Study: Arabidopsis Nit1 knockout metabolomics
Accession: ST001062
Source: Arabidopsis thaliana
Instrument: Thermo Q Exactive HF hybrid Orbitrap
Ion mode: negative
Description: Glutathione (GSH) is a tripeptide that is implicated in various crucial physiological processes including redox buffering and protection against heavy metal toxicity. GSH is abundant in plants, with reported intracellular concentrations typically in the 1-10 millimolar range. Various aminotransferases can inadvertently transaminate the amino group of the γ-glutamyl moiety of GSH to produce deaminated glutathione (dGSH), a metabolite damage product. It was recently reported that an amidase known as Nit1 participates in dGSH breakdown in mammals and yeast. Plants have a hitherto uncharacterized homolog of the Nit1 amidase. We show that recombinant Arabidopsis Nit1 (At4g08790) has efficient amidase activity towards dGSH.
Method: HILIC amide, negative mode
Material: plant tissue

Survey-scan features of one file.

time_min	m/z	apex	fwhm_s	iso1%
9.15	233.151	1.2e6	3	14
9.15	439.086	3.8e5	2	-
9.15	335.039	3.6e5	2	-
9.15	362.037	3.4e5	10	-
9.15	297.083	2.9e5	2	-
9.15	280.036	1.2e6	5	-
9.15	475.990	1.2e6	9	-
9.15	405.092	7.5e5	4	13
9.15	573.967	4.2e5	9	-
9.15	285.122	3.9e5	2	-
9.15	481.076	3.0e5	2	-
9.16	378.013	4.2e5	10	-
9.17	158.924	1.6e6	5	-
9.17	142.974	7.0e5	5	-
9.17	488.878	3.5e5	4	-
9.17	96.706	2.6e5	3	-
9.18	182.012	1.8e6	3	-
9.18	390.901	1.4e6	7	-
9.18	164.956	3.0e5	9	-
9.19	91.002	2.0e6	4	-
9.19	172.061	1.8e6	3	-
9.19	391.076	5.1e5	9	14
9.19	512.823	3.3e5	4	-
9.19	358.056	2.8e5	1	-
9.20	128.034	2.0e6	10	-
9.20	101.023	1.2e6	5	-
9.20	513.123	1.0e6	2	-
9.20	461.152	5.4e5	2	-
9.20	216.928	4.8e5	13	-
9.20	414.846	4.0e5	5	-
9.20	254.071	3.4e5	2	-
9.20	96.975	3.2e5	3	-
9.20	426.013	2.8e5	2	-
9.21	96.972	1.0e6	6	-
9.21	96.950	8.6e5	3	-
9.22	473.151	4.2e5	3	-
9.23	101.023	1.2e6	3	-
9.24	140.011	5.9e5	11	-
9.24	174.937	3.3e5	2	-
9.24	364.065	5.6e5	9	-
